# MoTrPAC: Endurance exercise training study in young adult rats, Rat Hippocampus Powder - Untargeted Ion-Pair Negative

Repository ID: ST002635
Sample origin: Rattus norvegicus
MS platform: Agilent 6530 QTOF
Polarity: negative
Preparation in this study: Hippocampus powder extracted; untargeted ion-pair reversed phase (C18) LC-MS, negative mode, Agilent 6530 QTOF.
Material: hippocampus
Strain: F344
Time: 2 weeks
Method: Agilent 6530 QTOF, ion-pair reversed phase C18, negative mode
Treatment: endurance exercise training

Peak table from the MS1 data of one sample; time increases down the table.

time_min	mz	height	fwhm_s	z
2.37	1051.091	3.3e3	5	-
2.37	696.274	3.2e3	7	1
2.37	402.159	2.8e3	8	-
2.37	702.292	2.7e3	6	-
2.37	583.300	2.5e3	5	-
2.37	130.088	2.3e3	11	-
2.37	1122.962	1.9e3	8	-
2.37	595.337	1.8e3	4	-
2.37	565.183	1.8e3	9	-
2.37	665.303	1.7e3	6	-
2.37	448.195	1.7e3	6	-
2.37	541.129	1.6e3	12	-
2.37	200.057	1.6e3	7	-
2.37	489.138	1.6e3	10	-
2.37	365.169	1.5e3	16	-
2.37	708.312	1.4e3	6	-
2.37	536.057	1.4e3	13	-
2.37	570.142	1.4e3	11	-
2.37	815.262	1.3e3	8	-
2.37	867.322	1.3e3	5	-
2.37	566.184	1.3e3	7	-
2.37	600.251	1.3e3	17	-
2.37	717.255	1.3e3	5	-
2.37	569.092	1.2e3	11	-
2.37	523.055	1.2e3	14	-
2.37	707.204	1.1e3	10	-
2.37	663.180	1.1e3	6	-
2.37	659.140	1.0e3	8	-
2.37	492.092	1.0e3	9	-
2.37	665.154	9.5e2	12	-
2.37	753.328	9.1e2	4	-
2.37	770.186	8.5e2	16	-
2.37	807.177	8.5e2	11	-
2.39	487.090	3.0e3	11	-
2.39	359.151	2.9e3	8	-
2.39	441.153	2.6e3	13	-
2.39	662.189	2.3e3	8	-
2.39	447.173	2.0e3	18	-
2.39	605.159	1.8e3	17	-
2.39	796.249	1.5e3	8	-
2.39	671.321	1.4e3	8	-
2.39	110.025	1.4e3	10	-
2.39	569.188	1.3e3	7	-
2.39	649.192	1.3e3	9	-
2.39	694.204	1.2e3	20	-
2.39	588.110	1.1e3	7	-
2.39	683.273	1.1e3	6	-
2.39	831.231	1.1e3	6	-
2.39	583.154	1.1e3	7	-
2.39	612.043	1.0e3	14	-
2.39	428.076	1.0e3	8	-
2.39	854.172	1.0e3	4	-
2.39	646.178	9.9e2	5	-
2.39	696.125	9.9e2	10	-
2.39	763.134	9.3e2	5	-
2.39	436.096	9.2e2	8	-
2.39	215.066	8.7e2	5	-
2.40	625.201	3.3e3	10	1
2.40	430.077	3.3e3	9	-
2.40	478.142	3.0e3	11	-
2.40	543.198	2.4e3	8	-
2.40	342.988	1.7e3	9	-
2.40	725.172	1.6e3	13	-
2.40	647.181	1.5e3	13	-
2.40	640.167	1.4e3	9	-
2.40	676.136	1.3e3	8	-
2.40	325.985	1.2e3	9	-
2.40	778.275	1.2e3	7	-
2.40	645.167	1.2e3	7	-
2.40	656.172	1.1e3	8	-
2.40	809.248	1.0e3	9	-
2.40	500.127	9.5e2	13	-
2.40	526.998	9.1e2	6	-
2.42	359.003	3.1e3	16	-
2.42	509.113	2.8e3	11	-
2.42	540.043	2.6e3	11	1
2.42	523.157	1.9e3	19	-
2.42	576.110	1.8e3	14	-
2.42	99.926	1.6e3	32	-
2.42	588.066	1.5e3	10	-
2.42	416.017	1.4e3	14	-
2.42	432.072	1.4e3	9	-
2.42	412.113	1.3e3	10	-
2.42	370.080	1.2e3	26	-
2.42	560.148	1.1e3	14	-
2.42	585.103	1.1e3	8	-
2.42	575.106	9.2e2	8	-
2.42	594.080	8.9e2	9	-
2.44	441.006	2.1e3	13	-
2.44	361.000	2.0e3	14	-
2.44	543.051	2.0e3	11	-
2.44	729.180	1.2e3	12	-
2.44	514.077	9.5e2	7	-
2.44	592.077	9.3e2	9	-
2.45	401.052	2.1e3	11	-
2.45	572.100	1.8e3	13	-
2.45	325.065	1.6e3	16	-
2.45	134.047	1.2e3	14	-
2.45	574.096	9.4e2	9	-
2.47	554.127	2.5e3	13	-
2.47	512.080	2.2e3	13	-
2.47	117.929	1.7e3	18	-
2.49	423.034	1.8e3	19	-
2.49	505.037	1.4e3	8	-
2.49	534.075	1.4e3	7	-
2.49	141.017	1.0e3	14	-
2.49	516.993	8.9e2	15	-
2.50	407.068	1.4e3	8	-
2.50	546.041	1.3e3	28	-
2.50	620.989	1.3e3	8	-
2.54	538.993	1.2e3	12	-
2.54	638.970	1.1e3	10	-
2.55	556.970	1.2e3	16	-
2.57	463.012	1.0e3	12	-
2.57	576.941	9.2e2	8	-
2.60	680.959	9.0e2	13	-
2.62	374.992	1.1e3	13	-
2.64	558.968	9.2e2	7	-
2.70	392.965	8.6e2	6	-
2.77	516.958	9.4e2	4	-
2.79	616.912	1.0e3	7	-
2.84	982.013	1.3e3	30	-
2.92	463.012	1.0e3	28	-
3.00	217.853	8.5e2	28	-
3.03	580.985	1.1e3	43	-
3.07	398.981	8.7e2	19	-
3.10	598.957	1.1e3	40	-
3.13	216.853	2.1e3	17	-
3.15	616.921	9.4e2	4	-
3.18	511.951	9.4e2	21	-
3.20	474.968	1.5e3	12	-
3.22	529.923	9.2e2	24	-
3.23	516.956	1.0e3	14	-
3.23	102.976	9.7e2	17	-
3.25	381.007	1.1e3	33	-
3.27	480.984	1.1e3	28	-
3.28	498.983	1.5e3	18	-
3.32	510.933	9.8e2	7	-
3.35	965.995	9.5e2	9	-
3.37	422.998	1.1e3	8	-
3.38	159.940	9.1e2	24	-
3.40	955.971	1.5e3	31	-
3.40	134.895	1.5e3	16	-
3.42	234.976	9.8e2	32	-
3.50	217.004	1.6e3	13	-
3.53	443.035	2.3e3	5	-
3.53	557.136	1.6e3	5	-
3.53	141.017	9.8e2	5	-
3.55	267.074	4.0e3	5	-
3.55	425.062	1.4e3	5	-
3.55	589.067	9.9e2	4	-
3.55	588.067	8.9e2	6	-
3.57	436.108	2.9e3	4	-
3.58	467.038	1.3e3	6	-
3.58	940.000	1.0e3	29	-
3.60	337.063	1.2e3	12	-
3.65	353.028	1.5e3	10	-
3.68	1067.048	8.7e2	11	-
3.72	243.976	1.5e3	19	-
3.72	346.011	1.4e3	16	-
3.72	213.966	1.3e3	12	-
3.73	246.973	3.6e3	21	-
3.73	349.019	1.5e3	7	-
3.73	228.962	1.2e3	18	-
3.75	202.983	1.1e3	17	-
3.75	293.099	1.1e3	11	-
3.77	98.025	1.2e3	14	-
3.77	478.100	1.1e3	17	-
3.77	617.095	9.5e2	6	-
3.78	100.934	3.4e3	18	-
3.78	315.081	3.2e3	27	-
3.78	227.961	2.9e3	22	-
3.82	181.977	1.4e3	16	-
3.83	247.974	9.4e2	13	-
3.85	165.960	1.6e3	10	-
3.87	515.046	1.3e3	18	-
3.88	534.019	8.5e2	18	-
3.90	500.081	1.1e3	17	-
3.93	678.064	1.6e3	11	1
3.97	700.046	1.1e3	15	1
4.00	706.062	8.5e2	8	1
4.02	522.064	9.0e2	13	-
4.03	739.999	9.7e2	13	-
4.03	516.047	9.0e2	31	-
4.05	718.017	1.0e3	8	-
4.05	1092.030	9.4e2	8	-
4.08	1079.941	1.5e3	17	-
4.10	429.138	1.9e3	11	1
4.12	158.940	2.6e3	6	-
4.13	1080.940	1.2e3	5	-
4.13	683.110	9.4e2	5	-
4.13	565.176	9.3e2	4	-
4.13	102.976	8.9e2	7	-
4.15	1037.931	2.2e3	17	-
4.15	698.213	1.0e3	7	-
4.15	216.853	9.3e2	5	-
4.18	415.122	8.8e2	6	-
4.22	491.972	8.6e2	3	-
4.23	320.988	2.5e3	9	-
4.25	88.041	1.1e3	5	-
4.25	322.983	1.0e3	7	-
4.25	303.014	9.7e2	14	-
4.25	636.966	9.2e2	9	-
4.27	116.927	3.7e3	10	-
4.27	113.926	1.6e3	8	-
4.27	317.981	1.5e3	11	-
4.27	169.955	1.4e3	11	-
4.27	117.926	1.2e3	5	-
4.27	643.982	8.9e2	14	1
4.27	607.037	8.8e2	11	-
4.28	318.987	2.5e3	5	-
4.28	622.001	1.8e3	10	1
4.28	473.000	1.1e3	15	-
4.28	442.069	1.1e3	14	-
4.28	637.973	8.8e2	7	-
4.30	126.966	1.4e3	4	-
4.35	658.948	9.4e2	15	-
4.45	498.173	1.9e3	12	-
4.47	365.134	1.3e3	13	-
4.51	201.959	8.5e2	7	-
4.58	199.851	1.4e3	12	-
4.58	216.854	1.4e3	15	-
4.61	940.000	9.3e2	42	-
4.61	183.016	9.1e2	13	-
4.63	337.024	9.4e2	10	-
4.65	574.940	9.2e2	17	-
4.71	118.925	1.7e3	24	-
4.76	474.968	9.3e2	14	-
4.80	1079.941	1.4e3	56	-
4.88	651.107	9.6e2	10	-
4.91	660.052	1.5e3	13	-
4.91	657.942	1.3e3	7	-
4.91	600.034	9.4e2	14	-
4.91	620.138	9.4e2	11	-
4.93	975.206	3.3e3	9	1
4.93	645.090	2.2e3	12	-
4.93	997.187	1.8e3	9	-
4.93	1013.156	8.8e2	11	-
4.95	569.103	3.6e3	14	1
4.95	601.040	1.5e3	11	-
4.95	634.155	1.3e3	13	-
4.98	603.041	1.5e3	17	1
4.98	627.017	1.2e3	11	-
4.98	529.925	1.1e3	31	-
4.98	585.072	9.9e2	14	-
5.00	159.940	1.3e3	24	-
5.00	217.004	1.2e3	19	-
5.01	365.917	1.1e3	15	-
5.03	429.029	1.1e3	9	-
5.05	134.896	1.8e3	5	-
5.05	251.973	9.4e2	13	-
5.10	99.926	1.3e3	18	-
5.10	201.958	9.7e2	10	-
5.11	1080.944	8.7e2	20	-
5.13	425.080	1.0e3	13	-
5.18	141.017	1.2e3	35	-
5.20	102.976	2.6e3	7	-
5.20	130.945	2.0e3	19	-
5.21	933.159	9.8e2	9	-
5.23	291.990	8.7e2	22	-
5.25	467.036	2.5e3	9	-
5.25	966.004	8.6e2	39	-
5.26	543.020	1.6e3	10	-
5.26	1051.947	1.2e3	60	-
5.26	579.969	1.1e3	13	1
5.28	913.095	1.5e3	9	1
5.28	944.025	8.9e2	7	1
5.30	544.979	2.4e3	14	-
5.30	779.118	2.3e3	5	1
5.30	991.032	8.8e2	8	-
5.30	134.895	8.5e2	10	-
5.31	333.060	3.1e3	7	-
5.31	557.985	1.4e3	10	-
5.31	558.992	1.2e3	10	-
5.31	625.025	1.0e3	9	-
5.31	982.995	9.3e2	21	-
5.35	704.099	1.3e3	5	-
5.35	593.954	8.6e2	9	-
5.38	687.073	1.2e3	7	-
5.40	135.030	1.5e3	8	-
5.45	365.919	8.9e2	10	-
5.46	719.098	1.7e3	6	-
5.46	515.057	1.5e3	4	-
5.46	993.145	1.1e3	4	-
5.48	569.066	3.5e3	5	-
5.48	843.110	2.9e3	5	-
5.48	599.995	2.6e3	5	-
5.48	372.964	2.5e3	5	-
5.48	645.052	1.0e3	6	-
5.48	445.992	1.0e3	5	-
5.48	621.977	1.0e3	6	-
5.48	541.117	9.0e2	5	-
5.50	536.138	1.3e3	5	-
5.50	281.081	1.3e3	4	-
5.50	485.032	1.2e3	5	-
5.51	102.976	2.5e3	11	-
5.58	435.958	3.0e3	8	1
5.58	595.935	2.3e3	5	-
5.58	449.973	1.1e3	4	-
5.63	142.999	3.7e3	9	-
5.63	210.044	2.8e3	5	-
5.63	117.020	1.6e3	8	-
5.63	399.941	1.3e3	14	-
5.63	89.025	1.2e3	9	-
5.63	794.956	9.2e2	10	1
5.63	381.031	9.1e2	9	-
5.65	511.029	3.6e3	9	1
5.65	596.943	3.6e3	12	1
5.65	586.099	2.8e3	9	-
5.65	189.004	2.7e3	5	-
5.65	895.979	2.3e3	7	1
5.65	112.988	2.2e3	8	-
5.65	347.026	1.7e3	10	-
5.65	145.014	1.5e3	6	-
5.65	561.005	9.3e2	10	-
5.65	1109.308	8.9e2	7	-
5.65	419.961	8.6e2	6	-
5.66	587.104	2.5e3	7	-
5.66	351.057	2.1e3	7	-
5.66	630.899	2.1e3	6	1
5.66	99.009	1.9e3	10	-
5.66	417.948	1.8e3	10	-
5.66	721.967	1.4e3	6	-
5.66	111.009	1.2e3	12	-
5.66	796.975	1.0e3	8	1
5.66	575.969	1.0e3	11	-
5.68	115.004	2.4e3	8	-
5.68	808.945	2.3e3	8	1
5.68	59.015	1.7e3	6	-
5.68	828.918	1.6e3	8	-
5.68	897.993	1.5e3	8	1
5.68	365.036	1.3e3	9	-
5.68	739.972	1.1e3	8	-
5.68	563.019	9.5e2	4	-
5.68	238.995	8.6e2	8	-
5.70	380.030	2.7e3	8	-
5.70	830.925	2.4e3	6	1
5.70	632.912	2.1e3	8	1
5.70	723.975	2.1e3	7	1
5.70	422.928	1.9e3	10	-
5.70	401.954	1.7e3	9	-
5.70	373.039	1.3e3	8	-
5.70	826.901	1.2e3	6	-
5.70	85.030	1.0e3	11	-
5.70	1129.958	9.5e2	6	-
5.70	982.989	9.4e2	18	-
5.70	1028.944	8.7e2	5	1
5.71	565.036	1.9e3	6	-
5.73	645.122	1.6e3	9	-
5.73	823.171	1.1e3	6	-
5.75	647.136	2.4e3	7	1
5.75	738.202	9.4e2	7	-
5.76	196.028	1.5e3	9	-
5.78	1040.039	1.9e3	6	-
5.80	535.029	3.5e3	4	-
5.80	506.113	2.3e3	4	-
5.80	192.024	1.2e3	8	-
5.80	537.041	8.8e2	4	-
5.81	518.136	4.0e3	4	-
5.81	639.187	3.7e3	4	-
5.81	1023.979	3.0e3	9	1
5.81	102.976	2.4e3	5	-
5.81	522.106	2.2e3	4	-
5.81	1135.335	2.1e3	6	1
5.81	780.210	1.6e3	4	-
5.81	505.134	1.2e3	4	-
5.81	310.106	9.8e2	5	-
5.83	87.010	3.4e3	8	-
5.83	129.020	3.2e3	18	-
5.83	421.075	2.7e3	4	-
5.85	298.025	2.8e3	3	-
5.85	592.893	2.7e3	3	-
5.85	367.052	2.4e3	11	1
5.85	385.062	2.2e3	8	-
5.85	526.036	2.2e3	3	-
5.85	119.036	1.2e3	10	-
5.85	401.057	1.0e3	7	-
5.86	504.052	3.5e3	3	-
5.86	343.021	1.7e3	6	-
5.86	602.032	1.7e3	4	-
5.86	101.025	1.1e3	4	-
5.86	383.048	1.1e3	5	-
5.86	484.093	9.4e2	3	-
5.86	778.022	9.4e2	5	-
5.86	446.820	8.7e2	14	-
5.88	680.043	3.0e3	5	1
5.88	716.138	2.5e3	6	-
5.88	639.764	2.0e3	5	-
5.88	542.796	1.7e3	4	-
5.88	294.928	1.4e3	4	-
5.88	662.753	1.4e3	5	-
5.88	512.832	9.8e2	7	-
5.88	541.789	9.0e2	6	-
5.88	897.978	8.9e2	13	-
5.90	618.162	2.5e3	4	-
5.90	684.830	1.7e3	6	-
5.90	1017.969	1.7e3	8	-
5.90	760.733	1.2e3	5	-
5.90	706.812	1.1e3	8	-
5.90	836.100	9.5e2	5	-
